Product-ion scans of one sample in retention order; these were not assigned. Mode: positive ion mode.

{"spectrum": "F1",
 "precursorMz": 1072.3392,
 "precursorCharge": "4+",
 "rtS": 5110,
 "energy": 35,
 "peaks": [[909.1892,100],[1235.0881,97],[1292.9690,57],[908.4320,31],[1236.0933,29],[844.4139,20],[1249.0469,17],[1056.8367,16],[834.9697,14],[1259.6125,12],[1226.5496,10],[1530.1395,10],[1293.8473,9],[1834.3826,9]]}

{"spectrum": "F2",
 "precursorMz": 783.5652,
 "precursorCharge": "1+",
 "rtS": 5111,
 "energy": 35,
 "peaks": [[503.4148,100],[765.0877,81],[520.8928,64],[519.0306,49],[521.7280,34],[559.4437,27],[593.7264,26],[621.5281,26],[491.2729,25],[371.2021,25],[573.5555,24],[421.5055,22],[729.0090,20],[471.8669,19]]}

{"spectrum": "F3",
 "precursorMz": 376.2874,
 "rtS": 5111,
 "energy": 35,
 "peaks": [[358.3383,100],[302.3506,22],[358.9893,20],[338.2656,19],[122.9400,17],[330.0329,16],[205.1204,15],[356.1868,14],[183.1468,12],[282.3073,12],[328.1343,12],[165.1176,11],[150.0963,11],[271.1534,11]]}

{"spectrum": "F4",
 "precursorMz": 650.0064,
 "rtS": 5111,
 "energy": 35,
 "peaks": [[631.3212,100],[271.0833,52],[363.3952,39],[578.1564,34],[564.4442,27],[393.2479,25],[567.3568,23],[615.3494,22],[535.5703,22],[575.6727,21],[632.4415,21],[485.3737,21],[399.2936,19],[517.1454,19]]}

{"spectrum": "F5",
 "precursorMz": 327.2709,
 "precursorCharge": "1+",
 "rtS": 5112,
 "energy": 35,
 "peaks": [[311.1758,100],[252.8787,45],[255.1806,13],[251.1366,10],[269.1792,7],[297.2712,7],[293.2523,6],[312.2281,6],[187.0855,6],[174.9718,6],[271.0908,6],[249.1326,5],[270.0709,4],[182.9308,4]]}

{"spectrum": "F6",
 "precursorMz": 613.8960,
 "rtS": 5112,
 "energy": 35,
 "peaks": [[595.2922,100],[577.3857,33],[361.0566,23],[516.3076,22],[377.1600,21],[256.7448,21],[525.1017,21],[369.1760,20],[596.0250,20],[581.2727,20],[434.1583,20],[444.7295,19],[267.2522,19],[225.2086,18]]}

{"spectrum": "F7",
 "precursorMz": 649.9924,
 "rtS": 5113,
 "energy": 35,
 "peaks": [[631.4265,100],[271.1404,49],[590.4619,33],[632.4026,29],[387.3296,25],[517.0109,23],[467.3051,21],[373.0226,16],[435.3466,16],[603.1272,15],[272.1160,15],[225.2382,15],[593.3955,14],[503.0979,14]]}

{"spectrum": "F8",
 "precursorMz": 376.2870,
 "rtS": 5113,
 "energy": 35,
 "peaks": [[358.2133,100],[340.2332,30],[283.3372,19],[148.9927,18],[341.3457,15],[224.1270,15],[208.0821,9],[263.2639,8],[107.1466,8],[123.0389,7],[359.3012,7],[299.0630,7],[344.9247,7],[171.1117,7]]}

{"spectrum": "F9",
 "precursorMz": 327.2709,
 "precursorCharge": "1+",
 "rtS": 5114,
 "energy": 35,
 "peaks": [[311.2234,100],[252.9153,25],[251.0282,10],[270.1458,7],[175.0022,6],[255.0781,6],[199.1939,5],[229.1556,5],[297.2397,5],[214.1738,5],[301.1009,5],[283.2021,5],[149.1869,5],[265.2227,4]]}

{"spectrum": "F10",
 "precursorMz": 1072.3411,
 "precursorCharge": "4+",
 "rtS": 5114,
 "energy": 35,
 "peaks": [[909.4097,100],[1235.0973,99],[1235.8928,99],[1293.3618,60],[409.2621,49],[1322.6399,39],[1321.8486,39],[778.7984,36],[1538.5554,28],[1212.4343,28],[845.3993,27],[1260.6882,26],[1249.3456,25],[1210.9478,21]]}

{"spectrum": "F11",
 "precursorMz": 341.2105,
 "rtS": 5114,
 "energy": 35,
 "peaks": [[323.3937,100],[243.2002,23],[217.0885,21],[257.2684,16],[151.1356,16],[285.1877,14],[231.1302,14],[191.0265,12],[322.7313,12],[203.2110,12],[189.1154,11],[259.0907,10],[299.2127,10],[229.1457,10]]}

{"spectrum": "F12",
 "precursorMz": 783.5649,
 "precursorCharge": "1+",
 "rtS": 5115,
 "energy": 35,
 "peaks": [[622.3403,100],[766.2960,10],[359.1281,9],[642.7797,7],[651.7542,6],[586.5347,6],[532.2426,5],[388.3082,5],[618.3246,5],[600.3283,5],[604.2451,5],[601.2328,5],[710.4578,5],[534.1914,4]]}

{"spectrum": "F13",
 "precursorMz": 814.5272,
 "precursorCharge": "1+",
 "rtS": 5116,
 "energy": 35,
 "peaks": [[563.5360,100],[796.7032,91],[770.5878,89],[778.5280,69],[272.3288,60],[795.9658,60],[313.1344,50],[634.2460,47],[709.3865,42],[475.3410,41],[559.3836,40],[552.1299,36],[590.2776,29],[784.5272,29]]}

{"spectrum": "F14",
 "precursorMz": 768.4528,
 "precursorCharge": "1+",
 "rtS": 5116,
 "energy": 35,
 "peaks": [[750.1774,100],[402.9603,50],[248.1824,45],[338.6742,44],[381.3193,38],[596.2661,37],[640.3593,35],[750.9127,35],[694.4837,34],[625.0176,33],[397.2179,32],[343.0162,32],[679.0505,32],[722.3574,28]]}

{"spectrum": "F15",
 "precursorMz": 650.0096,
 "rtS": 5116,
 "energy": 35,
 "peaks": [[631.3578,100],[271.2484,88],[272.1960,86],[589.2502,62],[575.4103,58],[369.3939,47],[488.4462,46],[605.6221,41],[614.4360,40],[558.9861,40],[587.4694,40],[632.0529,40],[503.1497,35],[632.9463,35]]}

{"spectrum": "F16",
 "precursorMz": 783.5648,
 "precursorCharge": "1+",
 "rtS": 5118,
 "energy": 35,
 "peaks": [[622.4691,100],[503.5645,16],[604.8117,14],[621.7569,11],[521.4114,11],[585.3873,10],[504.5093,10],[522.5464,9],[505.4423,9],[632.9931,6],[650.1380,6],[581.5596,6],[749.6280,5],[560.7856,5]]}

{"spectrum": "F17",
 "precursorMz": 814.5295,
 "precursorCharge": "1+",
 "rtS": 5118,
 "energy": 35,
 "peaks": [[796.4139,100],[789.2466,43],[414.2356,20],[734.5086,20],[780.8441,20],[584.6505,19],[561.1380,18],[542.9818,18],[278.2468,18],[652.4388,16],[670.6650,16],[497.5971,15],[644.6642,14],[535.3392,13]]}

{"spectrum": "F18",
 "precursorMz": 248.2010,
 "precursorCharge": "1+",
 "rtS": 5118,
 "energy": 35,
 "peaks": [[121.9317,100],[104.9882,46]]}

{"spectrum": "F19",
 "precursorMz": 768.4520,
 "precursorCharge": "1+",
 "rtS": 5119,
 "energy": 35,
 "peaks": [[750.6253,100],[571.4980,74],[530.3373,62],[322.0381,52],[733.3838,52],[596.6197,49],[547.7846,42],[486.8279,37],[722.4554,35],[579.4971,34],[603.5402,33],[708.6833,29],[610.5849,29],[523.4836,24]]}

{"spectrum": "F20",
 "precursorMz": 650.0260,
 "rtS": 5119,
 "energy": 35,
 "peaks": [[631.5398,100],[589.5818,47],[613.5364,37],[509.2114,36],[271.2076,29],[575.3448,28],[569.1514,27],[604.0427,26],[632.2983,24],[593.4102,23],[435.5007,20],[333.2549,20],[548.4470,19],[272.1061,18]]}

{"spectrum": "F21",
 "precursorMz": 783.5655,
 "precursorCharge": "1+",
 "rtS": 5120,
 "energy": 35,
 "peaks": [[622.3209,100],[522.3067,48],[651.9898,15],[504.5999,15],[766.5117,15],[503.7312,14],[738.4893,14],[694.4716,13],[752.9393,11],[245.9736,11],[728.2681,10],[604.2654,8],[560.3388,8],[323.2302,8]]}

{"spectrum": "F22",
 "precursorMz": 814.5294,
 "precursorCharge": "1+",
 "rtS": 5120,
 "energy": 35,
 "peaks": [[720.5229,100],[736.2947,86],[608.2151,71],[796.4042,66],[293.2808,58],[519.8434,56],[278.1184,54],[611.5236,49],[582.4033,45],[740.7720,42],[475.7012,34],[469.2984,34],[581.3116,31],[554.1308,29]]}

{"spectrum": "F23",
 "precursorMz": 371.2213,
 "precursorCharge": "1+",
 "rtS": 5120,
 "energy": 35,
 "peaks": [[353.3979,100],[352.6680,27],[165.0478,19],[271.2025,17],[221.1152,13],[355.0652,10],[297.1513,9],[167.1353,8],[191.0548,7],[273.1664,6],[132.9328,6],[309.1092,6],[339.2214,6],[335.1855,6]]}

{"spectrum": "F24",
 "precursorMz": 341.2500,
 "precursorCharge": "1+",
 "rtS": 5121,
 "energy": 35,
 "peaks": [[323.2007,100],[243.1689,15],[217.1342,13],[285.2281,10],[257.1655,9],[151.0242,8],[231.0936,8],[191.2214,7],[299.3264,7],[245.1116,7],[203.2166,7],[247.2921,6],[121.0282,6],[134.9898,6]]}

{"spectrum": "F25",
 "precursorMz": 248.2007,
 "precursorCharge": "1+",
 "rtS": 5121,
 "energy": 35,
 "peaks": [[122.0036,100],[104.9562,47]]}

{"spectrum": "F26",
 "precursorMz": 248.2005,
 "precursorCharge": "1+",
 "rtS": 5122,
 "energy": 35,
 "peaks": [[121.9667,100],[105.0163,49]]}

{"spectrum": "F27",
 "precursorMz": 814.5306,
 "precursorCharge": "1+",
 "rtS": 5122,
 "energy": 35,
 "peaks": [[653.4357,100],[797.2109,98],[773.6491,47],[487.4265,44],[782.0750,36],[415.3636,30],[376.1521,27],[683.0027,26],[550.9055,25],[749.6548,21],[523.5468,20],[310.7420,19],[634.3630,19],[741.5172,18]]}

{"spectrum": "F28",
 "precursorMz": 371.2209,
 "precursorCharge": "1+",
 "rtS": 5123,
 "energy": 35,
 "peaks": [[353.3317,100],[355.0634,22],[165.1284,15],[151.1469,12],[231.1140,10],[283.1478,9],[208.9474,8],[297.2868,7],[272.9393,6],[253.1939,6],[354.3104,5],[191.0073,5],[327.2928,5],[247.1781,4]]}

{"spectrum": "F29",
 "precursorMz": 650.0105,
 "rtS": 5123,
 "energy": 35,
 "peaks": [[631.4714,100],[463.2142,42],[520.7605,28],[591.2414,28],[509.3919,23],[272.1818,22],[456.2199,18],[355.2128,18],[427.2872,18],[485.3332,18],[417.1713,16],[577.3510,16],[469.2755,15],[267.2886,15]]}

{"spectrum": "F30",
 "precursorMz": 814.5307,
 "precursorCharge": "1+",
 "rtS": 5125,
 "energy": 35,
 "peaks": [[797.3625,100],[505.5594,48],[697.1992,41],[755.4103,37],[635.4250,30],[657.3945,29],[591.4005,27],[629.6928,22],[249.0981,21],[681.7757,20],[442.8627,16],[497.6871,16],[503.2166,16],[504.4791,15]]}

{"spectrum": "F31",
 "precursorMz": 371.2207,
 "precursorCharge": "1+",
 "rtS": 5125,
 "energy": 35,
 "peaks": [[353.2531,100],[354.9857,17],[165.0034,13],[176.9428,12],[271.2281,10],[269.2718,8],[297.1841,7],[148.9790,7],[221.1100,7],[265.1797,6],[191.2245,6],[311.3773,6],[255.1582,6],[335.2043,6]]}

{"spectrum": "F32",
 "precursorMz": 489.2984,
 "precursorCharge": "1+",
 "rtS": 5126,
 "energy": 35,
 "peaks": [[471.3425,100],[295.2419,31],[353.2148,20],[472.3497,18],[355.2339,15],[215.1449,12],[440.0720,12],[401.1502,11],[431.3308,11],[203.1577,10],[443.2338,10],[300.0128,9],[397.3197,9],[236.0615,8]]}

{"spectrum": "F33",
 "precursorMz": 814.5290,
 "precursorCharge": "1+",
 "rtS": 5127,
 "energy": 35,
 "peaks": [[797.4869,100],[493.2650,71],[753.4781,36],[601.1514,31],[694.7582,29],[553.4628,25],[681.2292,24],[429.3057,23],[785.0942,21],[648.3552,21],[654.5264,19],[713.2849,19],[505.8264,18],[667.2802,18]]}

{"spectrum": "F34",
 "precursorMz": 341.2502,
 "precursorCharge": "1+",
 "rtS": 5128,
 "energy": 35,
 "peaks": [[323.2498,100],[243.1626,12],[135.0674,5],[120.9616,4],[305.3087,4],[299.1846,4],[257.2167,4],[149.0770,4],[231.1519,4],[245.2518,4],[191.0798,3],[217.0792,3],[172.9853,3],[176.9893,3]]}

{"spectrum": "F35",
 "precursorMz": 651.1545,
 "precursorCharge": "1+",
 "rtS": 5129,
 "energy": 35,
 "peaks": [[270.9992,100],[519.0643,60],[433.1430,6],[565.0595,4],[403.2228,3]]}

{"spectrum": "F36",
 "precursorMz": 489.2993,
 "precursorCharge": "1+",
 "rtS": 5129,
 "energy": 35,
 "peaks": [[471.2660,100],[295.0985,56],[443.2698,23],[243.1024,17],[357.0537,17],[453.4067,17],[328.9460,15],[419.8766,13],[267.2312,12],[264.8925,12],[340.8076,11],[373.2802,10],[389.1305,10],[236.0938,10]]}

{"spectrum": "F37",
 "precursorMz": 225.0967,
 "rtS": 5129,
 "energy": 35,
 "peaks": [[207.0552,100],[183.9369,85],[182.9417,43],[165.0383,25],[197.1781,16],[168.9232,15],[189.1347,13],[208.1464,11],[179.1149,9],[209.0311,9],[146.9664,8],[104.8476,8],[95.0640,7],[145.1700,7]]}

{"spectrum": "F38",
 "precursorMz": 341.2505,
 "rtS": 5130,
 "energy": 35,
 "peaks": [[323.2208,100],[243.1117,10],[247.2703,8],[135.1392,6],[121.0587,5],[217.2013,5],[259.1236,5],[231.1552,5],[299.3392,5],[245.1010,4],[257.2484,4],[285.2530,4],[149.1722,4],[305.3230,2]]}

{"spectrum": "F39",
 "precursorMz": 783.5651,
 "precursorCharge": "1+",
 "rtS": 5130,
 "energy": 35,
 "peaks": [[623.5355,100],[697.8689,75],[622.3558,72],[505.3668,69],[455.2017,43],[521.1589,38],[752.3514,35],[671.6056,31],[483.1084,30],[563.4399,26],[709.0497,25],[667.7209,24],[740.5823,24],[393.2197,23]]}

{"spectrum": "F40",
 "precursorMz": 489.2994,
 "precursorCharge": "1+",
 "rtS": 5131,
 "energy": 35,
 "peaks": [[471.2934,100],[295.2068,31],[461.1423,23],[165.1294,18],[389.3279,16],[254.9525,14],[203.0262,13],[329.3234,13],[453.3664,12],[290.9929,11],[382.9309,10],[162.9587,9],[397.2491,9],[267.0779,9]]}

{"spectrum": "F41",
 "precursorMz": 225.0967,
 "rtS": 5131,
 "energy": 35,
 "peaks": [[207.0784,100],[183.9678,72],[183.0836,36],[147.0326,20],[189.0823,18],[197.2015,16],[179.0679,15],[208.1105,14],[151.0403,12],[169.1406,11],[167.0562,8],[209.1326,8],[105.0385,6],[165.0254,6]]}

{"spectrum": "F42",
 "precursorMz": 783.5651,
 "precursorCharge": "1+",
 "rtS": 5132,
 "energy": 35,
 "peaks": [[623.3618,100],[552.2465,29],[569.6108,28],[489.1506,27],[767.3428,23],[537.5411,16],[673.5873,16],[234.2030,16],[598.3704,16],[639.4154,14],[739.5863,14],[611.2645,14],[554.6039,12],[372.2161,12]]}

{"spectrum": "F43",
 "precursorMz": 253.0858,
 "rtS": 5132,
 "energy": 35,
 "peaks": [[151.0271,100],[235.0352,66],[196.9879,41],[225.1136,27],[238.1596,19],[195.1668,12],[211.1247,11],[155.1196,8],[207.0539,5],[128.9741,5],[103.0592,5],[217.2101,5],[244.2045,4],[208.1099,4]]}

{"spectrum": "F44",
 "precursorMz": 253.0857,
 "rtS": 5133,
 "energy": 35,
 "peaks": [[151.0453,100],[235.1550,35],[197.0573,29],[225.1498,25],[238.1913,25],[207.2283,8],[217.2451,7],[244.1024,6],[185.1626,6],[175.0262,6],[192.9931,6],[129.1656,5],[211.0734,5],[182.9460,5]]}

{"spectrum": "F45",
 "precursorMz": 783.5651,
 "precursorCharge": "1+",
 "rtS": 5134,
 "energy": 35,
 "peaks": [[623.3677,100],[767.5059,23],[729.7907,22],[687.6777,20],[506.5767,16],[399.1711,16],[757.4140,15],[441.2015,12],[669.5259,12],[585.3599,12],[749.1303,12],[403.4873,12],[545.3867,10],[541.0162,10]]}

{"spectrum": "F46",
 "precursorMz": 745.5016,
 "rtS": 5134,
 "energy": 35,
 "peaks": [[726.9296,100],[728.0351,40],[561.5267,38],[497.5526,35],[571.1863,33],[503.1663,29],[573.5398,27],[468.4863,23],[566.2589,20],[449.0452,20],[525.5002,19],[599.5680,19],[721.7666,19],[673.0043,17]]}

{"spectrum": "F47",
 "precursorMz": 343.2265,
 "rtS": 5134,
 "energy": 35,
 "peaks": [[325.3082,100],[221.2151,21],[245.1774,14],[314.3156,12],[177.0804,10],[307.2375,9],[263.2418,8],[287.0332,7],[315.3828,6],[163.1404,6],[145.0563,4],[207.2039,4],[269.2487,4],[149.0289,4]]}

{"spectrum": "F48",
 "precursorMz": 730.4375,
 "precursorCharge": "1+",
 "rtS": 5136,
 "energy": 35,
 "peaks": [[533.3657,100],[515.2368,39],[695.2574,36],[497.7094,24],[673.3868,18],[551.2941,16],[688.4617,15],[641.6927,13],[253.0886,12],[713.4857,12],[522.2218,12],[687.4052,12],[380.1458,12],[307.3715,11]]}

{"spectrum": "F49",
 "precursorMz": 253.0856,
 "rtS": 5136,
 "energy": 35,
 "peaks": [[150.9498,100],[196.9776,53],[235.1946,38],[225.0505,24],[238.1450,20],[128.8432,8],[234.2914,8],[206.8621,7],[185.1453,7],[192.9887,6],[167.1043,5],[149.1715,4],[169.1201,4],[211.2526,4]]}

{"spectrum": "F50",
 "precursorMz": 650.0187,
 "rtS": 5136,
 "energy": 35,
 "peaks": [[631.5043,100],[632.4070,45],[271.1297,38],[487.5124,25],[593.4388,19],[613.7848,17],[589.5459,13],[505.3557,12],[473.2069,12],[475.2794,12],[403.3604,12],[457.8766,11],[486.5334,10],[590.5670,10]]}

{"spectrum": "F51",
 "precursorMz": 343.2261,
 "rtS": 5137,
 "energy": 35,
 "peaks": [[325.2614,100],[324.2292,22],[221.1258,20],[245.1628,11],[163.1529,8],[263.1386,8],[177.0533,7],[307.1027,7],[287.2577,7],[144.9715,5],[259.2116,5],[243.1164,4],[209.1023,4],[283.3436,4]]}

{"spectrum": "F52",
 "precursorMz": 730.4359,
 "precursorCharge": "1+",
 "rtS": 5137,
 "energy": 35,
 "peaks": [[533.2303,100],[694.9537,30],[700.0153,18],[251.1957,13],[481.2360,13],[711.7460,12],[595.0656,11],[693.6679,10],[466.2473,9],[670.5681,8],[686.6909,7],[702.5377,7],[714.7545,7],[267.1448,7]]}

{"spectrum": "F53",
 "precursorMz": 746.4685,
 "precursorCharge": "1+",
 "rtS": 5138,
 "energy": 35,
 "peaks": [[729.0339,100],[517.3564,72],[499.4646,46],[718.4298,45],[687.3433,44],[556.4365,43],[737.0591,36],[592.3909,35],[574.7264,34],[605.5063,30],[632.3511,28],[561.9322,27],[651.7835,27],[700.0724,27]]}

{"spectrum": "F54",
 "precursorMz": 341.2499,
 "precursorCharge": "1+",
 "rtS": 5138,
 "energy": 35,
 "peaks": [[325.3018,100],[221.1831,18],[263.1579,12],[314.3916,11],[244.9893,8],[307.3200,8],[287.2146,7],[163.0677,7],[177.1112,6],[315.3377,5],[145.0695,5],[165.0429,4],[209.0114,4],[269.2521,4]]}

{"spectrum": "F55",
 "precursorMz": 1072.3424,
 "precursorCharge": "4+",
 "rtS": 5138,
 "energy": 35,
 "peaks": [[1234.7468,100],[909.6046,79],[1235.8169,63],[908.6534,59],[1292.8077,53],[843.2799,42],[1293.7578,35],[1365.2185,27],[778.9537,26],[1415.7775,22],[845.0939,19],[1236.6141,19],[409.0934,19],[900.5507,18]]}

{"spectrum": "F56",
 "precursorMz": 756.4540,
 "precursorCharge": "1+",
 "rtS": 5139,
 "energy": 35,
 "peaks": [[559.5267,100],[703.4901,57],[541.5554,33],[738.8364,16],[558.8987,16],[645.6132,16],[721.2914,15],[696.2947,15],[737.9772,14],[543.6822,13],[398.1036,13],[376.2250,12],[563.9879,11],[506.1594,11]]}

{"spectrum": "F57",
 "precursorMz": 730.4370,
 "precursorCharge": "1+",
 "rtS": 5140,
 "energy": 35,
 "peaks": [[533.3019,100],[517.4318,33],[712.1628,18],[695.2153,17],[713.0786,13],[499.3983,11],[361.1954,10],[659.2580,10],[331.3387,9],[707.7099,9],[646.5281,8],[543.3584,8],[641.7032,8],[528.2072,8]]}

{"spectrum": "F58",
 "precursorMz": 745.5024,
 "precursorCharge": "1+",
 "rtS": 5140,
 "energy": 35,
 "peaks": [[517.4368,100],[643.4412,50],[535.5568,48],[725.1516,46],[700.8761,34],[513.2429,33],[499.2400,32],[710.0493,28],[699.7222,27],[367.4384,27],[717.0392,27],[476.5726,26],[729.3278,26],[511.3155,23]]}

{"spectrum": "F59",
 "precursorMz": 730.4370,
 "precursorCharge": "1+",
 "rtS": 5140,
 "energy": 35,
 "peaks": [[534.2573,100],[713.4749,58],[695.7952,31],[533.3127,22],[462.4468,22],[427.2966,21],[381.2112,20],[569.5070,18],[551.8632,15],[657.1535,15],[567.0144,14],[642.3116,14],[671.2028,14],[563.2247,14]]}

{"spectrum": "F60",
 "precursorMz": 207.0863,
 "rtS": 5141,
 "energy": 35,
 "peaks": [[176.0256,100],[150.9859,48],[189.0179,45],[132.9738,25],[192.0977,20],[175.0349,18],[177.0482,17],[145.0150,14],[178.9854,14],[128.8647,13],[146.9671,13],[88.8925,11],[110.9821,4],[149.0463,3]]}

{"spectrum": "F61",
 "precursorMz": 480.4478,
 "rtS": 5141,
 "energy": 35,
 "peaks": [[462.1261,100],[339.3967,75],[419.2022,7]]}

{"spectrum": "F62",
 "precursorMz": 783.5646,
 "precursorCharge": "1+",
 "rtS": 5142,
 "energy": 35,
 "peaks": [[503.3499,100],[765.1667,67],[651.1336,51],[747.7365,48],[521.2159,41],[519.2700,33],[571.2079,31],[541.0754,27],[761.0309,25],[559.3649,23],[479.2613,23],[453.2961,20],[709.3419,19],[695.6365,18]]}

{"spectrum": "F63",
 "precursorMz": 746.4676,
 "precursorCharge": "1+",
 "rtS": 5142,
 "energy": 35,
 "peaks": [[517.3796,100],[728.4788,36],[710.2982,23],[700.1379,21],[513.3845,18],[574.5306,14],[546.3635,14],[340.2401,13],[499.3005,12],[659.6151,12],[403.6685,11],[291.1894,9],[341.3716,9],[575.1660,8]]}

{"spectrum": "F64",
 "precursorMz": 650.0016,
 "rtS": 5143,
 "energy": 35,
 "peaks": [[631.4470,100],[271.1155,75],[575.4132,38],[591.3840,27],[476.9797,24],[632.6710,24],[485.2806,21],[505.3561,21],[503.3989,19],[303.3474,19],[633.5920,19],[538.0583,18],[487.6790,18],[563.5571,17]]}

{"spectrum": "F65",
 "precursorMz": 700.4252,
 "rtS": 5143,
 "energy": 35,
 "peaks": [[503.3187,100],[485.3016,68],[681.5208,40],[647.4883,25],[405.3528,23],[665.4833,22],[560.7285,22],[510.8051,21],[521.3600,20],[433.0858,20],[629.7390,20],[664.7047,19],[271.1961,15],[331.2014,15]]}

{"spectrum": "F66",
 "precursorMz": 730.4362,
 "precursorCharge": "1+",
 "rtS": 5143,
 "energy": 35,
 "peaks": [[534.4177,100],[533.3420,66],[713.7426,40],[599.2751,39],[713.0596,36],[516.4735,26],[696.3112,25],[712.2814,24],[515.0387,23],[495.3837,22],[501.6658,20],[417.1774,19],[455.1193,18],[500.4952,17]]}

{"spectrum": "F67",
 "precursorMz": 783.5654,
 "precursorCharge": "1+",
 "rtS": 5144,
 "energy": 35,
 "peaks": [[503.3661,100],[521.2760,67],[765.1643,32],[725.3400,29],[429.9886,27],[723.5560,25],[537.2157,24],[642.3584,23],[307.6962,22],[585.1136,19],[534.9222,16],[290.2173,16],[641.4490,15],[727.9171,13]]}

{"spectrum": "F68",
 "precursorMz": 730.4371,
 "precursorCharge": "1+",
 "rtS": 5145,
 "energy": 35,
 "peaks": [[713.4557,100],[534.2500,91],[533.3142,74],[569.2703,66],[392.0952,47],[597.4456,42],[283.3279,39],[699.2825,35],[509.5071,33],[259.1088,31],[700.2575,31],[385.0630,30],[550.1183,29],[537.2532,28]]}

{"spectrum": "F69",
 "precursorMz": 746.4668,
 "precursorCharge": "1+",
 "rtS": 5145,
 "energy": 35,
 "peaks": [[518.4809,100],[410.4769,64],[728.8707,57],[633.9711,54],[530.2721,45],[487.5654,45],[686.5869,44],[711.8812,43],[479.1567,36],[375.6562,33],[521.2455,31],[485.4701,31],[349.1413,31],[613.6274,30]]}

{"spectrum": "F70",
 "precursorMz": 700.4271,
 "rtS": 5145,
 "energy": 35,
 "peaks": [[503.2982,100],[485.3409,86],[647.2917,37],[682.2621,33],[665.3905,32],[377.3151,30],[270.9402,29],[461.3218,27],[521.5204,26],[682.9702,25],[411.3024,20],[681.4431,19],[440.4884,18],[459.4302,18]]}

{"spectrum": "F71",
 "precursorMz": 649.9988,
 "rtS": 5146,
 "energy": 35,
 "peaks": [[271.0705,100],[631.2900,97],[632.1284,72],[590.7087,32],[591.5165,26],[212.0585,24],[405.4244,23],[433.3301,20],[499.4658,18],[309.1758,17],[599.4262,17],[305.2831,16],[543.4357,15],[577.3713,15]]}

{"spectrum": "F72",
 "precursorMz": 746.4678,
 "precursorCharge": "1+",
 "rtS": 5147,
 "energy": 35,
 "peaks": [[394.1060,100],[453.3055,97],[535.3148,96],[729.4005,69],[518.3234,64],[666.3132,49],[564.6301,49],[665.4286,48],[500.4713,46],[575.3838,46],[659.4975,44],[503.1796,42],[711.9378,41],[315.1856,41]]}

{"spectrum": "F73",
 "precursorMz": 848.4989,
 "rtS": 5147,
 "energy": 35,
 "peaks": [[489.4023,100],[816.4322,56],[633.4357,34],[666.1876,9],[487.4346,9],[519.1277,9],[654.3604,8],[670.2792,7],[471.2492,7],[521.6519,6],[425.2638,6],[597.2221,5],[686.5468,5],[464.3562,4]]}

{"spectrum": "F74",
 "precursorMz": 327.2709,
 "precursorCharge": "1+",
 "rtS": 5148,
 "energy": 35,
 "peaks": [[311.2391,100],[252.9777,30],[250.8690,20],[175.0171,8],[297.1784,7],[293.1031,6],[283.3266,6],[249.2669,6],[176.8722,5],[301.1895,5],[255.2387,5],[269.1650,4],[136.9985,4],[229.0581,4]]}

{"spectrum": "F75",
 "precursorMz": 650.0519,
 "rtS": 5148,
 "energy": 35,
 "peaks": [[589.4092,100],[272.1368,86],[631.0306,85],[485.4493,83],[631.8014,56],[632.5601,51],[395.3088,45],[613.8260,43],[387.0715,40],[592.5207,38],[261.2399,37],[249.2453,35],[403.0354,33],[557.4995,32]]}

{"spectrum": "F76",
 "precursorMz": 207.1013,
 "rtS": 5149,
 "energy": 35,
 "peaks": [[176.0368,100],[191.9860,16],[177.0560,15],[175.0210,14],[179.1039,8],[151.0274,8],[188.9619,6],[146.9067,4],[133.0012,3]]}

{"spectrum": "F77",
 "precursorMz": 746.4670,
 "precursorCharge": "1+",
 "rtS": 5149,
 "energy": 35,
 "peaks": [[729.2430,100],[535.2924,81],[453.2804,80],[616.9501,68],[518.3802,67],[525.5356,52],[307.2640,51],[730.2214,42],[234.8240,37],[687.5416,35],[527.5191,31],[561.2095,31],[550.3215,30],[611.5701,28]]}

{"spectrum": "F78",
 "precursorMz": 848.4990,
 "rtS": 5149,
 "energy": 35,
 "peaks": [[816.3682,100],[489.4252,82],[633.4883,68],[830.4063,35],[654.3741,34],[668.0099,29],[311.1304,19],[795.4663,19],[588.5187,17],[651.4337,16],[832.3795,13],[759.3506,12],[572.1166,12],[772.2776,10]]}

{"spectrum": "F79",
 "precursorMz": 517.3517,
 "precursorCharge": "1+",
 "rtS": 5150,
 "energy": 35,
 "peaks": [[499.3754,100],[407.4471,13],[443.2836,11],[425.3945,9],[273.2795,7],[481.4409,5],[227.2144,5],[389.2969,4],[257.3025,3],[239.1358,3],[267.1601,3],[327.2496,3],[447.3567,3],[287.0826,2]]}

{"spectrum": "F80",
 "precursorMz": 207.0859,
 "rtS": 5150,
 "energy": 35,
 "peaks": [[176.0377,100],[175.1716,19],[192.0247,18],[177.0427,15],[179.0181,9],[150.9898,8],[189.0909,4],[146.9744,4],[133.0061,2]]}

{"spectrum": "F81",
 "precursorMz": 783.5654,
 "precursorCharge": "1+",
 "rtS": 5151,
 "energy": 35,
 "peaks": [[622.3461,100],[271.0012,11],[404.2721,11],[766.2661,9],[503.2265,8],[738.1924,8],[521.4986,7],[706.8121,6],[616.3387,5],[683.7295,5],[678.3005,5],[600.4738,5],[522.1516,4],[504.2523,4]]}

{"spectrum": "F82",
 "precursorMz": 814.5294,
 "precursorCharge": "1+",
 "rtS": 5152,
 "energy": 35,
 "peaks": [[634.5831,100],[505.3664,69],[652.3972,46],[254.8831,38],[638.4361,36],[797.3506,35],[552.4741,33],[732.8870,33],[632.8488,33],[647.0807,27],[501.1699,26],[395.2446,25],[778.3717,20],[651.4319,19]]}

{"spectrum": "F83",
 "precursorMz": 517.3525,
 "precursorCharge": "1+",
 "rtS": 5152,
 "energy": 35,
 "peaks": [[499.4077,100],[407.3924,14],[425.3287,13],[443.3336,9],[481.4232,7],[389.3295,6],[227.1065,5],[273.1995,4],[287.3028,3],[331.3770,3],[307.3216,3],[445.4771,3],[267.2115,3],[463.4366,3]]}

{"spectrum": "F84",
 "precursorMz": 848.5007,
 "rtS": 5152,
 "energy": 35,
 "peaks": [[489.4522,100],[633.3785,71],[830.2661,45],[816.4312,34],[688.5603,27],[686.3087,26],[651.4099,20],[812.6448,20],[650.5817,18],[722.0283,18],[551.3898,18],[574.5740,18],[507.8016,18],[487.1892,17]]}

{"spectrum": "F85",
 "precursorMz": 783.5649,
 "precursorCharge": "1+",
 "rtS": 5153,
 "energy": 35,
 "peaks": [[622.3404,100],[562.0301,10],[503.3235,8],[521.4884,7],[749.4824,6],[737.4675,5],[604.4554,5],[638.3578,5],[766.1494,4],[610.4589,3],[407.1492,3],[502.4943,3],[534.4225,2],[730.5367,2]]}

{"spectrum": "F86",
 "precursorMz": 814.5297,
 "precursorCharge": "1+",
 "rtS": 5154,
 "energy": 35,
 "peaks": [[796.3705,100],[636.4185,96],[680.4224,75],[652.2211,61],[651.5755,59],[755.0665,56],[468.3463,43],[446.2687,39],[540.5508,36],[542.6100,34],[649.6907,33],[719.8312,33],[779.1417,32],[795.1400,31]]}

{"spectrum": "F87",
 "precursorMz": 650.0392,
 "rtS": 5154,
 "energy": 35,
 "peaks": [[631.4504,100],[271.1467,83],[632.4193,48],[485.0876,31],[405.1356,29],[529.3439,28],[451.1711,20],[507.0942,19],[538.2712,19],[407.2736,19],[476.9769,18],[593.4405,18],[384.3485,17],[344.2282,16]]}

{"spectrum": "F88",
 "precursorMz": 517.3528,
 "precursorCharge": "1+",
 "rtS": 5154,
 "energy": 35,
 "peaks": [[499.3975,100],[425.3549,14],[407.3029,14],[443.3290,9],[481.3133,7],[226.8448,3],[389.4484,3],[307.2546,3],[361.2496,3],[273.2068,3],[175.1048,3],[313.1513,2],[177.2086,2],[275.1318,2]]}

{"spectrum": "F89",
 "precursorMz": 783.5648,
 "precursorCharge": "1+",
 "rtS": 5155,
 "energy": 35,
 "peaks": [[622.4626,100],[766.4167,15],[503.4781,11],[521.3458,9],[604.3553,8],[522.4237,8],[586.9044,6],[485.4165,6],[694.4208,5],[411.5059,5],[695.1309,4],[504.4724,4],[710.7343,4],[486.2250,4]]}

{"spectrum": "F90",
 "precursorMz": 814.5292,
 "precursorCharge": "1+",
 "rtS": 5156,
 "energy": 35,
 "peaks": [[486.1873,100],[797.5535,98],[697.1763,95],[796.9509,95],[567.0703,77],[437.9232,72],[639.2676,68],[780.5598,68],[514.2402,53],[617.3220,50],[738.2935,49],[434.3923,48],[271.2276,45],[626.4620,44]]}

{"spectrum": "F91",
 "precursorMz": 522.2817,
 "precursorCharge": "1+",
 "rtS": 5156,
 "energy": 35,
 "peaks": [[337.3728,100],[504.3463,10],[503.5560,3]]}

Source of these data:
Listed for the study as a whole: Petroselinum crispum, blank sample
Acquired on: LTQ-FT (Thermo Fisher Scientific)
Sample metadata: treatment: greenhouse grown, 34S labeled; tissue: shoot; cultivar: Paramount; organism: Petroselinum crispum
Data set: LC-MS analysis of parsley
Accession: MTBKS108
